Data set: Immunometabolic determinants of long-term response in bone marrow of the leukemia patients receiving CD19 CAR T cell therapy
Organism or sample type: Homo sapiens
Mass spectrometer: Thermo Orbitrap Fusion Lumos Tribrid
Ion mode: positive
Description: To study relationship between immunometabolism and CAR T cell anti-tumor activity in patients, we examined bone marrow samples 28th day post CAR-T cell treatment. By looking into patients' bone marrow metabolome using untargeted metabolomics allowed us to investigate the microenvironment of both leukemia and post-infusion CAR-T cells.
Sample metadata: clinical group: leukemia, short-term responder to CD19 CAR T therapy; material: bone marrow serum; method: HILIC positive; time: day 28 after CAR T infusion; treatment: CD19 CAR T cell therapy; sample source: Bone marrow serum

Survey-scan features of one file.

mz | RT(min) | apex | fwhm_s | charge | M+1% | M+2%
80.131 | 10.27 | 7.0e5 | 4 | - | - | -
126.136 | 10.28 | 9.6e5 | 5 | - | - | -
202.027 | 10.28 | 4.7e5 | 24 | - | - | -
178.288 | 10.30 | 3.4e5 | 8 | - | - | -
327.965 | 10.30 | 2.1e5 | 32 | - | - | -
139.018 | 10.32 | 1.7e6 | 9 | - | - | -
290.948 | 10.32 | 1.8e5 | 24 | - | - | -
313.235 | 10.33 | 5.0e5 | 160 | - | - | -
315.964 | 10.33 | 4.0e5 | 41 | - | - | -
357.261 | 10.33 | 2.0e5 | 6 | - | - | -
140.013 | 10.33 | 3.0e5 | 6 | - | - | -
140.008 | 10.34 | 1.2e6 | 10 | - | - | -
140.008 | 10.35 | 8.1e5 | 8 | - | - | -
198.989 | 10.35 | 6.8e5 | 55 | - | - | -
222.005 | 10.35 | 5.4e5 | 44 | - | - | -
291.003 | 10.35 | 1.7e5 | 46 | - | - | -
295.028 | 10.36 | 3.6e5 | 84 | - | - | -
354.941 | 10.36 | 2.9e5 | 27 | - | - | -
126.136 | 10.37 | 9.6e5 | 3 | - | - | -
141.998 | 10.37 | 5.1e5 | 8 | - | - | -
181.033 | 10.40 | 2.9e5 | 8 | - | - | -
112.978 | 10.41 | 1.4e6 | 6 | - | - | -
125.107 | 10.41 | 5.1e5 | 8 | - | - | -
126.136 | 10.42 | 9.1e5 | 3 | - | - | -
420.971 | 10.42 | 6.6e5 | 22 | - | - | -
456.942 | 10.42 | 3.9e5 | 20 | - | - | -
140.009 | 10.43 | 4.9e5 | 3 | - | - | -
317.959 | 10.43 | 1.9e5 | 34 | - | - | -
376.923 | 10.44 | 2.5e5 | 20 | - | - | -
262.982 | 10.54 | 1.5e6 | 86 | 1 | 8 | -
218.934 | 10.61 | 3.8e5 | 70 | - | - | -
80.131 | 10.65 | 7.4e5 | 23 | - | - | -
126.136 | 10.66 | 1.1e6 | 22 | - | - | -
126.091 | 10.66 | 3.7e5 | 125 | - | - | -
125.107 | 10.67 | 7.0e5 | 15 | - | - | -
118.086 | 10.69 | 3.5e5 | 66 | - | - | -
125.107 | 10.73 | 5.9e5 | 2 | - | - | -
139.018 | 10.74 | 3.6e5 | 6 | - | - | -
125.107 | 10.79 | 6.2e5 | 5 | - | - | -
126.136 | 10.82 | 1.0e6 | 6 | - | - | -
139.018 | 10.82 | 3.6e5 | 10 | - | - | -
125.107 | 10.86 | 6.8e5 | 6 | - | - | -
83.060 | 10.86 | 5.0e5 | 41 | - | - | -
98.975 | 10.88 | 1.3e6 | 21 | - | - | -
141.005 | 10.95 | 8.2e5 | 36 | - | - | -
125.107 | 10.95 | 6.5e5 | 3 | - | - | -
140.007 | 10.96 | 2.5e5 | 20 | - | - | -
97.991 | 10.97 | 9.5e5 | 17 | - | - | -
139.018 | 11.00 | 3.6e5 | 6 | - | - | -
140.008 | 11.02 | 2.4e5 | 18 | - | - | -
97.991 | 11.06 | 1.0e6 | 7 | - | - | -
125.107 | 11.06 | 7.0e5 | 13 | - | - | -
83.060 | 11.07 | 4.5e5 | 5 | - | - | -
123.055 | 11.07 | 1.9e5 | 62 | - | - | -
126.136 | 11.09 | 1.1e6 | 20 | - | - | -
80.131 | 11.09 | 7.1e5 | 5 | - | - | -
140.007 | 11.14 | 2.5e5 | 15 | - | - | -
98.975 | 11.19 | 1.1e6 | 15 | - | - | -
125.107 | 11.22 | 6.3e5 | 2 | - | - | -
125.107 | 11.25 | 7.1e5 | 4 | - | - | -
261.131 | 11.25 | 2.7e5 | 76 | - | - | -
118.086 | 11.26 | 3.7e5 | 32 | - | - | -
126.136 | 11.28 | 1.1e6 | 12 | - | - | -
80.131 | 11.28 | 7.1e5 | 21 | - | - | -
200.997 | 11.30 | 1.0e6 | 86 | - | - | -
157.975 | 11.30 | 6.2e5 | 88 | - | - | -
159.970 | 11.30 | 3.0e5 | 73 | - | - | -
344.985 | 11.30 | 2.7e5 | 82 | - | - | -
139.988 | 11.31 | 4.4e5 | 84 | - | - | -
280.954 | 11.31 | 1.9e5 | 82 | - | - | -
175.985 | 11.31 | 1.9e5 | 74 | - | - | -
217.105 | 11.33 | 2.1e6 | 91 | 1 | 9 | -
173.079 | 11.33 | 1.7e6 | 92 | - | - | -
245.100 | 11.33 | 2.8e5 | 92 | - | - | -
201.073 | 11.33 | 2.1e5 | 64 | - | - | -
125.107 | 11.34 | 8.1e5 | 9 | - | - | -
74.096 | 11.34 | 7.4e5 | 110 | - | - | -
223.118 | 11.34 | 4.2e5 | 108 | - | - | -
104.992 | 11.35 | 6.6e5 | 58 | - | - | -
140.007 | 11.35 | 2.4e5 | 18 | - | - | -
122.081 | 11.35 | 1.7e5 | 7 | - | - | -
141.005 | 11.36 | 5.9e5 | 4 | - | - | -
309.992 | 11.36 | 2.2e5 | 89 | - | - | -
173.985 | 11.40 | 3.7e5 | 82 | - | - | -
98.975 | 11.42 | 8.4e5 | 24 | - | - | -
126.136 | 11.49 | 1.1e6 | 3 | - | - | -
104.992 | 11.50 | 7.1e5 | 31 | - | - | -
97.991 | 11.50 | 7.0e5 | 22 | - | - | -
118.086 | 11.50 | 3.8e5 | 14 | - | - | -
197.001 | 11.51 | 1.4e6 | 100 | - | - | -
153.979 | 11.51 | 1.9e5 | 85 | - | - | -
268.139 | 11.51 | 1.7e5 | 67 | - | - | -
149.023 | 11.53 | 1.8e5 | 103 | - | - | -
196.951 | 11.57 | 3.4e5 | 89 | - | - | -
133.086 | 11.58 | 2.1e5 | 114 | - | - | -
186.995 | 11.59 | 2.8e5 | 109 | - | - | -
196.126 | 11.60 | 3.2e5 | 117 | - | - | -
126.136 | 11.61 | 9.7e5 | 9 | - | - | -
89.060 | 11.61 | 4.1e5 | 108 | - | - | -
80.131 | 11.62 | 6.4e5 | 5 | - | - | -
